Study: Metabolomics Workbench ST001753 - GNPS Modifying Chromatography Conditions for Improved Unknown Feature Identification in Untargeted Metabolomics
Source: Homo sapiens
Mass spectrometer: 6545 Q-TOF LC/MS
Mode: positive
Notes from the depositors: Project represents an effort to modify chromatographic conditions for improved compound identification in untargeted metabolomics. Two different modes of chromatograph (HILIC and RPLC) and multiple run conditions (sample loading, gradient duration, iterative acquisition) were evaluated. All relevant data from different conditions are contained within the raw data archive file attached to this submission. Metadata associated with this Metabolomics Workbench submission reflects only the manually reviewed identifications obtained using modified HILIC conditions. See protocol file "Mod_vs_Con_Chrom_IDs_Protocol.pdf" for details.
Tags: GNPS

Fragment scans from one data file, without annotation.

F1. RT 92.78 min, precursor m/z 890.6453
[822.6539 [100], 763.5861 [12], 823.6578 [11], 890.6487 [11], 821.6476 [7], 639.5923 [4], 294.9338 [3], 324.9933 [3], 55.0555 [3], 602.3117 [2], 619.4453 [2], 597.4755 [2]]

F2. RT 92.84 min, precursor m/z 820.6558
[820.6560 [100], 762.5756 [64], 638.5840 [22], 184.0720 [21], 86.0963 [14], 761.5406 [13], 226.9480 [2], 57.0699 [2], 637.5456 [2], 146.9829 [2], 185.0751 [1]]

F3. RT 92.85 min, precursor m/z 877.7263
[877.7255 [100], 809.6502 [37], 595.4698 [14], 810.6506 [11], 184.0732 [5], 750.5765 [5], 596.4777 [5], 809.5836 [5], 186.0764 [3], 818.5643 [3], 604.5416 [2], 578.5235 [2], 694.6066 [2], 95.0847 [2], 525.3735 [2], 107.0844 [2], 146.9792 [2], 93.0692 [2], 292.2107 [2], 765.5857 [2], 587.4980 [1], 519.4111 [1]]

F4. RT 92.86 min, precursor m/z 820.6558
[820.6505 [100], 762.5740 [76], 184.0726 [37], 638.5803 [22], 86.0959 [11], 761.5438 [8], 185.0742 [6], 146.9819 [4], 637.5469 [3], 247.0202 [2], 615.5727 [2], 491.3694 [2], 763.1067 [2], 517.2808 [2], 85.0985 [2], 226.9483 [2], 788.6210 [2]]

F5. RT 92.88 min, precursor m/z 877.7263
[809.6483 [100], 810.6558 [16], 877.7169 [15], 184.0720 [15], 750.5765 [14], 185.0763 [5], 86.0955 [4], 626.5814 [3], 595.4666 [3], 750.3022 [3], 822.6387 [3], 146.9859 [2]]

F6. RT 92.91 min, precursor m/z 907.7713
[907.7645 [100], 572.7783 [27], 875.0969 [24], 537.2773 [23], 533.2439 [19], 812.6509 [18], 624.3727 [17], 74.0965 [15], 771.8823 [12], 584.4274 [9], 645.2958 [9], 840.6692 [6], 725.6174 [6], 625.4958 [6], 872.5447 [5], 868.6346 [5], 847.6204 [5], 631.8246 [4], 613.6528 [4], 889.6609 [3], 839.6708 [2], 809.6479 [2]]

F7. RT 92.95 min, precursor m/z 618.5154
[618.5122 [100], 129.0578 [28], 563.2528 [10], 64.9777 [9], 563.2772 [2]]

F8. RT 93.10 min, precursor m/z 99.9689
[58.0280 [100], 44.0492 [72], 72.9374 [59], 69.0327 [36], 67.9340 [31], 80.9747 [29]]

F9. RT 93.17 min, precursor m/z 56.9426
[55.9350 [100], 56.0508 [43], 56.9392 [22], 57.2705 [3], 56.1497 [3], 55.9639 [1]]

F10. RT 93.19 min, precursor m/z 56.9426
[55.9347 [100], 56.9430 [44], 56.0497 [20], 56.9644 [11], 57.0524 [3], 56.1993 [2]]

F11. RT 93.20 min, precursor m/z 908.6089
[908.6063 [100], 835.6614 [8], 565.2864 [7], 624.3687 [7], 206.0566 [6], 613.4836 [6], 836.6562 [6], 555.2921 [6], 670.3619 [6], 558.2488 [6], 563.4927 [5], 862.6068 [5], 654.3500 [5], 818.7554 [5], 624.3919 [5], 863.6196 [4], 848.6337 [4], 566.3051 [4], 439.3358 [4], 480.3065 [4], 704.8217 [4], 373.9255 [3]]

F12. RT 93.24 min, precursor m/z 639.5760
[604.5386 [100], 342.3074 [41], 341.3044 [29], 337.2732 [24], 338.2766 [20], 340.2917 [16], 339.2884 [13], 605.5413 [8], 263.2338 [4], 57.0693 [4], 109.1014 [4], 95.0854 [3], 71.0853 [3], 343.3095 [3], 264.2437 [2], 180.1794 [2], 83.0856 [2], 247.2377 [2]]

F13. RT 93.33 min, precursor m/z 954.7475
[954.7411 [100], 908.5951 [28], 676.4538 [7], 909.5982 [6], 81.0674 [6], 670.3671 [5], 896.6133 [4], 628.5201 [4], 353.2266 [4], 818.5736 [3], 549.4807 [3], 635.3220 [3], 603.5282 [3], 672.4833 [3], 931.6219 [3], 908.5241 [3], 341.2094 [3], 921.6015 [2], 886.1075 [2], 846.6125 [2], 324.9959 [2], 902.7247 [2]]

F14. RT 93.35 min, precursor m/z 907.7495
[839.6276 [100], 840.6314 [20], 111.1170 [11], 780.5588 [9], 603.5329 [8], 840.2692 [7], 838.6230 [6], 146.9830 [6], 528.4041 [6], 207.1347 [5], 577.5044 [5], 321.2804 [5], 840.2928 [5], 875.6625 [5], 803.5247 [4], 624.3795 [4], 226.9516 [4], 324.9031 [4], 133.0982 [4], 589.4158 [3], 670.3854 [3], 99.0787 [3]]

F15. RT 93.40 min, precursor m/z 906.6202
[838.6277 [100], 906.6111 [27], 839.6283 [21], 86.0962 [10], 836.6534 [8], 835.6682 [7], 837.6691 [5], 611.4507 [5], 184.0688 [4], 146.9800 [4], 846.6208 [4], 860.6288 [4], 129.0730 [4], 780.3331 [3], 337.2735 [3], 848.6433 [3], 671.4664 [3], 841.8489 [3], 655.5587 [3], 860.5543 [3], 624.4683 [3], 840.6323 [3]]

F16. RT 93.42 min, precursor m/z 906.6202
[838.6279 [100], 839.6254 [30], 906.6277 [22], 835.6650 [17], 741.1562 [12], 184.0686 [10], 780.5465 [9], 839.6843 [8], 840.6221 [7], 576.5026 [7], 836.6503 [7], 747.9861 [6], 621.3643 [4], 337.7678 [4], 847.6396 [4], 566.8851 [4], 275.2008 [4], 758.5258 [3], 547.3054 [3], 874.6624 [3], 837.6768 [3], 860.5818 [3]]

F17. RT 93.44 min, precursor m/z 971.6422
[835.6610 [100], 836.6701 [26], 903.6586 [13], 667.8513 [8], 904.6381 [7], 777.5886 [6], 576.5013 [6], 776.5908 [6], 965.0752 [6], 894.1299 [5], 752.5547 [5], 835.8650 [5], 652.5802 [4], 935.5673 [4], 835.9778 [3], 925.5416 [3], 839.2377 [3], 971.6357 [3], 325.2059 [3], 838.6853 [3], 866.2073 [3], 904.6817 [2]]

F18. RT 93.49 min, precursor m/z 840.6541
[184.0726 [100], 840.6497 [94], 525.8334 [20], 185.0736 [11], 525.3333 [10], 516.8344 [6], 57.0330 [6], 781.5697 [5], 254.1423 [5], 407.2256 [5], 104.1042 [5], 657.5735 [4], 630.6214 [4], 135.1136 [4], 526.3356 [4], 780.0946 [4], 633.3839 [4], 613.6566 [4], 517.8262 [4], 447.0056 [3], 631.6116 [3], 420.0394 [3]]

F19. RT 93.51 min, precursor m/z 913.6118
[913.6066 [100], 631.3834 [63], 867.6047 [30], 285.9936 [23], 837.6685 [16], 494.5955 [14], 846.6440 [13], 869.3381 [13], 835.6712 [12], 630.3788 [11], 632.3942 [11], 836.6667 [10], 677.3823 [9], 881.6193 [9], 572.3157 [9], 849.2943 [7], 777.6016 [7], 632.2103 [6], 868.1057 [5], 495.3138 [5], 475.3457 [5], 245.0628 [4]]

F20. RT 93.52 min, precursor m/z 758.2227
[281.0495 [100], 184.0718 [61], 503.1076 [54], 758.2208 [39], 429.0854 [33], 341.0157 [24], 355.0679 [24], 221.0818 [17], 415.0310 [14], 295.1008 [13], 282.0483 [8], 73.0459 [7], 147.0641 [7], 504.1080 [5], 266.9964 [5], 248.9847 [4], 356.0624 [4], 445.1131 [4], 207.0323 [4], 57.0340 [3], 416.0336 [3], 369.1261 [3]]

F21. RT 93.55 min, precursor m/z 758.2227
[281.0497 [100], 184.0721 [94], 503.1044 [44], 429.0861 [39], 758.2185 [36], 221.0824 [19], 355.0669 [15], 295.1014 [13], 341.0170 [13], 147.0644 [10], 415.0347 [8], 369.1201 [6], 504.1036 [5], 73.0477 [5], 326.9619 [5], 563.0843 [5], 367.3213 [3], 265.0219 [3], 313.2683 [3], 282.0509 [3], 632.3922 [3], 223.0568 [3]]

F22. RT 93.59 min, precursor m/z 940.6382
[872.6474 [100], 873.6509 [14], 940.6345 [11], 813.5789 [8], 86.0967 [6], 689.5815 [3], 182.0394 [2], 908.5971 [2]]

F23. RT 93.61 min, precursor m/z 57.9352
[57.9351 [100], 42.0341 [17], 43.0413 [15]]

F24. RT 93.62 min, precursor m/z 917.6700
[849.6804 [100], 850.6865 [17], 917.6681 [12], 790.6057 [8], 835.6636 [4], 666.6139 [3], 836.6582 [3], 791.5993 [2], 86.0960 [2]]

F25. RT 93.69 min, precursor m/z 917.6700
[849.6770 [100], 850.6811 [21], 917.6649 [17], 790.6065 [10], 666.6159 [3], 871.6179 [2]]

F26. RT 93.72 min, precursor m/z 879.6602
[879.6672 [100], 811.6653 [75], 812.6653 [39], 184.0745 [38], 752.5912 [15], 836.6862 [13], 801.6892 [12], 733.7640 [10], 793.1263 [9], 283.0207 [9], 866.5978 [8], 741.4333 [8], 631.3530 [8], 872.6501 [7], 206.0550 [7], 252.8935 [7], 873.6298 [6], 844.6373 [6], 856.0958 [6], 851.7056 [6], 581.5472 [6], 601.6161 [5]]

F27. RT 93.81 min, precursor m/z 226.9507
[90.9765 [100], 167.0164 [13], 72.9366 [11], 88.9965 [10], 83.0873 [6], 55.0535 [5], 117.0107 [3]]

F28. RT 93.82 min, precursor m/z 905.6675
[837.6786 [100], 905.6732 [58], 621.3672 [34], 859.5994 [17], 549.4600 [11], 838.6811 [10], 778.6137 [10], 146.9795 [8], 763.9698 [6], 173.1333 [6], 605.5449 [6], 827.5763 [5], 622.3770 [5], 859.1145 [5], 382.2352 [5], 619.3643 [5], 607.5475 [5], 843.5976 [5], 621.2689 [5], 177.1311 [5], 86.0944 [4], 200.0622 [4]]

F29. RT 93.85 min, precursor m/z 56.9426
[55.9343 [100], 56.0494 [26], 56.9408 [17], 56.9651 [15], 56.9930 [1]]

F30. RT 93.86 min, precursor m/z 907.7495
[839.6892 [100], 751.1757 [90], 823.6603 [89], 149.1288 [86], 545.3444 [73], 605.5367 [73], 824.6552 [69], 85.1033 [56], 861.6808 [43], 603.5224 [42], 566.8824 [42], 815.4473 [39], 893.5662 [38], 854.6315 [37], 839.6213 [36], 760.0617 [33], 624.3658 [32], 787.5132 [31], 861.5900 [30], 549.4797 [29], 109.1002 [28], 627.4695 [28]]

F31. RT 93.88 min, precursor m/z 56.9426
[56.9405 [100], 41.0406 [23]]

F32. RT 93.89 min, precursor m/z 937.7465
[937.7385 [100], 71.0850 [18], 870.7163 [11], 611.2950 [11], 920.6622 [9], 922.0333 [9], 916.6481 [8], 919.5936 [8], 879.5455 [8], 832.4741 [8], 100.1111 [7], 891.6347 [6], 313.2501 [6], 223.0602 [6], 822.6269 [5], 825.6617 [5], 908.6058 [5], 289.2668 [4], 711.0134 [4], 891.5275 [4], 870.4932 [4], 128.1048 [4]]

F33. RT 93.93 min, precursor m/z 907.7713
[907.7706 [100], 603.5307 [2], 839.6902 [1], 184.0703 [1], 601.5078 [1], 211.9336 [1], 861.6035 [1], 839.6298 [1], 86.0981 [1], 627.5403 [1], 335.2188 [1], 890.6804 [1], 824.6759 [1], 780.6055 [1], 838.6779 [1], 95.0867 [1]]

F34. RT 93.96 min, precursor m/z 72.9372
[72.9366 [100], 55.9346 [79], 42.0346 [31], 44.0506 [17], 55.9621 [2]]

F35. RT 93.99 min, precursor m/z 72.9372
[55.9347 [100], 44.0502 [82], 72.9374 [36], 42.0346 [18], 58.0419 [16], 44.0129 [9], 70.0659 [6], 56.4471 [3], 44.0748 [3]]

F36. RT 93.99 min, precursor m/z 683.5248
[683.5198 [100], 369.3448 [14], 46.0663 [8], 269.2576 [7], 601.5250 [6], 409.3281 [5], 299.1377 [4], 379.2790 [4], 276.9974 [3], 401.2575 [3], 362.9248 [3], 665.1458 [2], 618.8562 [2], 429.0864 [2], 444.1492 [2], 638.6257 [2], 287.9676 [1], 309.1497 [1], 356.4153 [1], 185.0738 [1], 369.3852 [1], 369.1179 [1]]

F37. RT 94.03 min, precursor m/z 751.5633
[751.5620 [100], 383.2166 [11], 69.0695 [4], 197.1889 [3], 555.1914 [3], 705.5538 [2], 544.4241 [2], 365.2061 [2], 183.1147 [2], 604.5220 [2], 88.1090 [2], 683.3231 [2], 81.0704 [1], 634.6078 [1], 705.3444 [1], 123.1144 [1], 481.3803 [1], 455.3147 [1], 478.3589 [1], 682.9777 [1], 620.8138 [1], 479.3849 [1]]

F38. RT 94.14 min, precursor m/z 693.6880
[630.6174 [100], 262.2512 [73], 631.6216 [21], 46.0657 [20], 612.5996 [13], 263.2585 [9], 280.2628 [6], 662.3706 [4], 250.2517 [4], 74.0977 [3], 88.1107 [3], 369.3530 [3], 73.0642 [3], 411.4303 [3], 67.0548 [3], 263.2296 [2], 630.8420 [2], 184.0735 [2], 83.0837 [2], 613.6024 [2], 105.0696 [2], 149.1325 [2]]

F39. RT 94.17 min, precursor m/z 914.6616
[914.6602 [100], 855.5839 [19], 731.5944 [10], 199.1244 [5], 588.4367 [4], 86.0970 [4], 856.5959 [3], 898.6521 [3], 846.6126 [3], 89.0601 [3], 277.2153 [3], 760.4810 [2], 823.8828 [2], 835.6687 [2], 311.2285 [2], 865.6503 [2], 100.1106 [2], 732.5837 [2], 852.5831 [2], 822.4089 [2], 574.4815 [2], 767.5000 [2]]

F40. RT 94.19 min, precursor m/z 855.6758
[855.6709 [100], 184.0727 [14], 185.0761 [5], 283.0159 [4], 186.0777 [3], 820.6582 [2], 796.6085 [2], 109.1003 [2], 261.2204 [2], 363.2646 [2], 123.1160 [2], 241.1930 [1], 650.6062 [1], 821.6624 [1], 601.4402 [1], 573.4091 [1], 520.4409 [1], 219.2043 [1], 741.6956 [1], 595.4597 [1], 335.2203 [1], 263.1839 [1]]

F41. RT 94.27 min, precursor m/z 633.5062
[633.5032 [100], 377.2623 [10], 545.4449 [7], 128.1057 [6], 211.2029 [5], 187.1492 [4], 615.6157 [4], 86.1035 [4], 523.4608 [3], 384.1042 [3], 428.8444 [3], 311.1602 [3], 355.2684 [2], 337.2763 [2], 247.1323 [2], 362.0834 [2], 321.0335 [2], 583.6932 [2], 461.3612 [2], 319.2626 [1], 285.2358 [1], 97.0989 [1]]

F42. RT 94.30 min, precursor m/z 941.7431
[941.7380 [100], 874.6637 [20], 873.6600 [5], 184.0742 [3], 219.1699 [2], 895.5803 [2], 185.0779 [2], 266.2196 [2], 184.1170 [2], 645.5388 [2], 815.5906 [2], 780.4190 [2], 525.3925 [2], 121.1037 [1], 657.4467 [1], 874.7731 [1], 324.9967 [1], 896.6188 [1], 645.4857 [1], 595.4686 [1], 295.1936 [1], 923.5852 [1]]

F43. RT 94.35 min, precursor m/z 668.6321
[46.0658 [100], 650.6432 [16], 318.2965 [4], 632.6235 [4], 282.2788 [4], 300.2874 [2]]

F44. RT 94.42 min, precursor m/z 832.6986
[797.6633 [100], 597.4844 [26], 519.4365 [23], 261.2202 [22], 184.0714 [21], 798.6670 [19], 517.4257 [19], 773.5043 [14], 779.6595 [10], 520.4344 [8], 109.0996 [7], 86.0951 [6], 93.0689 [6], 409.3373 [6], 503.4129 [6], 95.0843 [6], 573.4822 [6], 206.0209 [5], 518.4200 [5], 541.3859 [5], 773.5510 [5], 263.2315 [5]]

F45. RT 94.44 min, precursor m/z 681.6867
[618.6157 [100], 264.2675 [43], 46.0657 [34], 619.6182 [17], 250.2495 [10], 600.6025 [10], 282.2762 [7], 265.2684 [6], 588.6049 [5], 601.6113 [4], 354.3701 [4], 567.4363 [2], 637.6374 [2], 285.2857 [2]]

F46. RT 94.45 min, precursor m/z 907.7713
[907.7703 [100], 839.6857 [5], 86.0957 [1], 872.6772 [1], 83.0852 [1], 623.4963 [1], 840.6807 [1], 153.1257 [1], 605.5405 [1], 627.5207 [1], 625.5207 [1]]

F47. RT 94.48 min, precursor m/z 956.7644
[910.6260 [100], 46.0647 [50], 911.6210 [40], 903.7358 [33], 603.5219 [23], 285.2137 [23], 602.5233 [20], 888.6603 [20], 200.1492 [19], 927.5147 [19], 573.4011 [18], 193.1276 [17], 430.9048 [17], 327.0012 [17], 184.0695 [17], 601.5106 [15], 921.7422 [15], 640.4930 [15], 863.6898 [15], 839.6790 [14], 479.3701 [14], 147.1177 [13]]

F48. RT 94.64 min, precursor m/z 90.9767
[65.0399 [100], 46.0657 [34], 46.9673 [31], 73.9368 [20], 72.9266 [17]]

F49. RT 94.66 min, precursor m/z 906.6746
[838.6838 [100], 839.6863 [16], 837.6810 [13], 779.6091 [11], 906.6703 [10], 655.6173 [4], 778.6123 [3], 654.6188 [2]]

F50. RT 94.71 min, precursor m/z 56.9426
[56.9404 [100], 54.9374 [30]]

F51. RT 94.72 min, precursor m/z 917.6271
[633.3884 [100], 917.6264 [89], 871.6163 [81], 872.6134 [20], 291.2122 [19], 535.8235 [15], 575.4930 [14], 184.0736 [10], 907.6047 [9], 900.6891 [9], 863.0682 [9], 632.3919 [8], 847.6333 [8], 738.6610 [8], 837.6805 [6], 718.1974 [6], 153.0677 [6], 895.1458 [6], 809.0070 [6], 605.5369 [6], 647.3738 [5], 812.5298 [4]]

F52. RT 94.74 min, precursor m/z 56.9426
[41.0391 [100], 56.9422 [67], 42.0341 [59], 42.0595 [2]]

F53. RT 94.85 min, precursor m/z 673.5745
[673.5731 [100], 105.0692 [3], 285.1279 [2], 211.1413 [2], 305.2374 [1], 117.9609 [1], 354.8475 [1], 262.2500 [1], 184.0728 [1], 322.0062 [1], 609.2241 [1], 369.3454 [1]]

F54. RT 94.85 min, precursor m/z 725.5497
[725.5463 [100], 357.1999 [13], 666.4791 [5], 339.1932 [4], 121.1002 [3], 88.1106 [3], 171.0724 [3], 545.8819 [3], 357.1412 [3], 171.1384 [2], 429.3619 [2], 140.1420 [2], 143.8796 [2], 657.5953 [2], 547.5239 [2], 370.3485 [2], 542.4808 [1], 315.1849 [1], 100.1147 [1], 576.4181 [1], 161.0935 [1], 86.0967 [1]]

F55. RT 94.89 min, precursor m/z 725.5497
[725.5457 [100], 357.2022 [19], 60.0820 [3], 542.4951 [2], 327.2214 [2], 666.4759 [2], 339.1904 [2], 100.1085 [2], 161.1329 [1], 314.0745 [1], 74.0982 [1], 466.3936 [1], 308.2884 [1], 358.2144 [1], 685.0175 [1], 367.3409 [1], 548.9531 [1], 667.4071 [1], 279.1553 [1], 679.8290 [1]]

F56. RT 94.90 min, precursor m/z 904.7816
[837.6782 [100], 745.5923 [30], 46.0660 [17], 605.5413 [17], 604.5333 [17], 603.5236 [17], 606.5525 [15], 489.3521 [15], 613.4775 [12], 602.5211 [11], 869.7146 [10], 746.5944 [10], 589.4819 [9], 607.5555 [9], 184.0716 [8], 778.6077 [8], 575.4971 [7], 587.4712 [4], 491.3637 [4], 277.2105 [4], 263.2365 [4], 68.0580 [4]]

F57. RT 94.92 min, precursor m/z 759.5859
[759.5844 [100], 184.0720 [73], 185.0750 [10], 46.0653 [7], 503.3672 [6], 607.4832 [4], 477.3517 [4], 261.1419 [3], 219.1002 [3], 430.0888 [3], 713.5687 [3], 551.5113 [2], 218.0680 [2], 281.0422 [2], 228.9494 [2], 201.1273 [2], 104.1047 [2], 504.3583 [2], 122.0322 [2], 165.0903 [2], 546.4544 [2], 644.5635 [2]]

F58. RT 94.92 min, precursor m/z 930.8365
[46.0658 [100], 863.6966 [7], 603.5247 [3], 577.5215 [3], 930.8355 [3], 612.4706 [3], 613.4772 [3], 595.4696 [2], 895.7317 [2], 639.4990 [2], 162.1364 [2], 877.7255 [2]]

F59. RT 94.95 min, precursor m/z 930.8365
[46.0657 [100], 603.5302 [4], 863.6938 [4], 100.1119 [4], 930.8425 [3], 577.5256 [2], 595.4710 [2], 895.7293 [2], 612.4670 [2], 877.7262 [2], 862.6566 [2]]

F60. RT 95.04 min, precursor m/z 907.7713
[907.7701 [100], 184.0709 [1], 839.6880 [1], 623.4976 [1], 873.6921 [1], 625.5165 [1]]
